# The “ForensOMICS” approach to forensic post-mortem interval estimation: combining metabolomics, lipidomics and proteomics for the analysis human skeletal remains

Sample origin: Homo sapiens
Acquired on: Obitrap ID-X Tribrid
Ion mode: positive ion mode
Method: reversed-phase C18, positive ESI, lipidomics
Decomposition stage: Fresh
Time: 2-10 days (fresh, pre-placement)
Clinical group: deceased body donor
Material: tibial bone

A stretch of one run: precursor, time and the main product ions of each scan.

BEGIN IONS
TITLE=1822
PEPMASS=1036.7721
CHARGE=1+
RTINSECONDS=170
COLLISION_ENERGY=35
133.086 100
177.112 53
221.138 25
288.330 28
408.764 30
446.541 33
533.522 28
743.502 29
859.598 29
883.559 32
END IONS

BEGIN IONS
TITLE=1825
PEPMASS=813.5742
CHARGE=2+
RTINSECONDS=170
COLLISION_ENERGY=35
173.461 100
177.112 71
184.073 18
221.138 54
243.152 18
309.191 17
341.342 23
805.060 16
805.561 21
813.568 43
END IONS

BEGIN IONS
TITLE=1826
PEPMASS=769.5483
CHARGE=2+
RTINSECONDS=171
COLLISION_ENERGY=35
133.086 100
173.457 21
177.112 47
199.125 12
221.138 27
341.342 16
353.218 10
385.369 11
761.532 11
769.546 16
END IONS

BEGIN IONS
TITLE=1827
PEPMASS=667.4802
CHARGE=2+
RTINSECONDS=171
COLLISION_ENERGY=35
133.086 100
173.458 53
177.112 53
221.138 25
309.191 15
313.310 23
357.338 17
587.467 22
1052.765 12
1097.793 14
END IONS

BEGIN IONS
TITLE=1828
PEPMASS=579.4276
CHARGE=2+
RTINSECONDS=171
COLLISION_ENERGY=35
117.091 14
133.086 100
173.455 15
173.465 16
177.112 41
221.138 26
243.151 13
535.421 12
635.383 11
784.487 10
END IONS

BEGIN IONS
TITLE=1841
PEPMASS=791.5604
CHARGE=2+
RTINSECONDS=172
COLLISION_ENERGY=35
133.086 100
173.463 17
177.112 48
184.073 11
221.138 31
309.191 12
341.342 25
385.368 12
783.548 12
791.564 26
END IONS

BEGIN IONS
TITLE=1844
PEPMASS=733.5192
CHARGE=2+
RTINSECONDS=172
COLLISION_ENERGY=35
133.086 100
173.457 35
173.466 10
177.112 46
184.073 14
199.125 14
221.138 32
313.310 15
353.218 11
357.337 14
END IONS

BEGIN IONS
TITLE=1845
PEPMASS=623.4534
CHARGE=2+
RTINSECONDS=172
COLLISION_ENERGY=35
117.091 14
133.086 100
173.460 52
177.112 49
199.125 23
221.138 29
309.191 12
313.310 16
353.218 13
526.290 12
END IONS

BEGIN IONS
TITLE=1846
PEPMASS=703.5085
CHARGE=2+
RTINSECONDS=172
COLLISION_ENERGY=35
133.086 100
173.456 26
177.112 50
184.073 80
199.125 10
221.138 28
243.151 12
309.191 11
341.342 13
695.496 10
END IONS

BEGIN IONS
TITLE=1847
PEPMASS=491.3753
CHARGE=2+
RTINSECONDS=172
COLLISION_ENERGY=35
133.086 100
173.458 33
177.112 40
199.125 18
221.138 30
362.223 24
503.307 18
547.332 16
591.358 15
635.385 18
END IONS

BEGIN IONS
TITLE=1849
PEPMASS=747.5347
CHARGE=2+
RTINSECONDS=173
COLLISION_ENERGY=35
133.086 100
173.461 72
177.112 41
199.125 14
221.138 25
283.175 13
341.342 21
353.217 12
739.519 17
747.537 23
END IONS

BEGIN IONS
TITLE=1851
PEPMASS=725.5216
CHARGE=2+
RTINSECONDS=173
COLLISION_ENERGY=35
133.086 100
134.089 9
173.460 51
177.112 43
199.125 11
221.138 19
283.175 9
309.191 15
341.342 13
725.518 15
END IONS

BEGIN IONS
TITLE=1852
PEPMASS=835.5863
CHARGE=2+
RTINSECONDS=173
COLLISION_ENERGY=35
173.457 5
177.112 4
184.073 100
221.139 2
629.478 2
678.473 3
718.503 8
783.578 2
800.581 6
818.591 13
END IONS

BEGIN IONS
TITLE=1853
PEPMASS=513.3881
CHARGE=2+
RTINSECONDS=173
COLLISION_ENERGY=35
133.086 100
147.353 14
173.462 33
177.112 52
199.125 14
221.138 28
327.201 21
328.205 19
384.236 19
547.332 13
END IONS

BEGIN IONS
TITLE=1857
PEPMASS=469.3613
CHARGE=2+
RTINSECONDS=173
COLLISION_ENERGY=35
102.067 16
133.086 100
173.463 27
177.112 47
221.138 20
283.175 20
284.178 14
340.210 24
459.280 15
503.309 19
END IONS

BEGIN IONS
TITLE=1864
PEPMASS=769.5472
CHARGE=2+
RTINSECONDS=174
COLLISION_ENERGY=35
133.086 100
173.459 32
177.112 63
199.125 21
221.138 41
341.342 23
353.218 15
385.369 15
761.534 15
769.545 27
END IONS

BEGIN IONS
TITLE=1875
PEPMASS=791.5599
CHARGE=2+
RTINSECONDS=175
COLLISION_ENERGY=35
133.086 100
173.462 63
177.112 46
184.073 28
199.125 17
221.138 32
341.342 22
791.566 29
1301.941 12
1345.955 13
END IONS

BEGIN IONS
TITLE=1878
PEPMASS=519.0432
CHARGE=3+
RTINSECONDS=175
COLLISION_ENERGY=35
133.086 100
134.089 14
147.352 24
147.364 24
147.373 14
173.462 58
177.112 60
199.125 26
221.138 26
503.307 22
END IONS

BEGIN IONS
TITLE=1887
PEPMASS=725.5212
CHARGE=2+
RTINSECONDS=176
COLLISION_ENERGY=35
133.086 79
173.454 42
173.463 100
174.319 13
177.112 31
185.370 13
300.011 12
341.343 17
967.182 13
979.364 13
END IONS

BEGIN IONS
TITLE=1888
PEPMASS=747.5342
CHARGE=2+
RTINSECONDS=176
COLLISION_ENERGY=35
133.086 46
173.458 100
177.112 17
443.817 8
540.915 8
625.961 10
982.400 9
1174.634 10
1227.467 9
1288.301 9
END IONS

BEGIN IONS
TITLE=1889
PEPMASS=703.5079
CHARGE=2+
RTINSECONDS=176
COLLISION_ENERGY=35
133.086 100
173.456 45
173.465 21
177.112 59
221.139 23
243.151 15
341.341 27
385.368 15
695.494 16
1125.823 14
END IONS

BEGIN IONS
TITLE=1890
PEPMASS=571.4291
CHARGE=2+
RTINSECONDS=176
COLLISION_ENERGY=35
117.091 16
133.086 68
173.462 100
177.112 30
221.138 31
353.219 11
508.397 13
554.436 26
826.799 11
996.223 12
END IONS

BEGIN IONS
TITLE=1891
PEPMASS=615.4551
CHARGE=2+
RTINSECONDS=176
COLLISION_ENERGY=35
133.086 100
147.340 22
147.350 37
147.361 52
173.456 92
177.112 83
199.126 31
206.644 22
221.139 23
480.800 22
END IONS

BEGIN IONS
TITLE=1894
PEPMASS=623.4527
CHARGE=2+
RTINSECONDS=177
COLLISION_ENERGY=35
117.091 11
133.086 100
173.456 45
173.466 17
177.112 43
199.125 15
221.138 19
313.309 11
353.217 14
357.337 10
END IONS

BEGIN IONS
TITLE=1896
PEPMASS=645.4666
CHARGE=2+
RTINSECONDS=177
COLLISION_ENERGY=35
117.091 13
133.086 78
134.089 9
173.457 100
173.466 19
177.112 40
221.138 14
221.640 13
451.270 9
1178.605 10
END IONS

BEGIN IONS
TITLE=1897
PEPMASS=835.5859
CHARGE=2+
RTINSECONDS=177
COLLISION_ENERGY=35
147.356 3
147.366 2
173.458 7
177.112 4
184.073 100
221.138 3
678.470 10
718.502 4
800.579 6
818.589 13
END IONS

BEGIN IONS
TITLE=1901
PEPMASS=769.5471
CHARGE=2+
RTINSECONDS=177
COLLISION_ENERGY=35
133.086 100
173.460 66
177.112 45
221.138 43
243.151 15
341.342 27
353.217 16
385.369 21
1004.614 13
1169.846 14
END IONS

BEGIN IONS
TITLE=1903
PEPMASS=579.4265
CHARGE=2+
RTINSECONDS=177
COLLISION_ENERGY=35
117.091 11
133.086 100
173.454 30
173.464 45
177.112 42
199.125 15
221.138 38
265.165 14
313.309 15
458.787 12
END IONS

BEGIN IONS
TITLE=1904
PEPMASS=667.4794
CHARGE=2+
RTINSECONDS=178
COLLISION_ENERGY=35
133.086 100
147.360 15
173.462 34
177.112 41
199.125 13
221.138 25
313.311 11
357.337 12
587.466 19
659.468 15
END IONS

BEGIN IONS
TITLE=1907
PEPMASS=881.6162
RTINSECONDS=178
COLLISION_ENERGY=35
133.086 3
138.185 2
184.073 2
190.181 2
235.771 2
283.870 3
472.015 3
499.830 2
527.183 2
881.617 100
END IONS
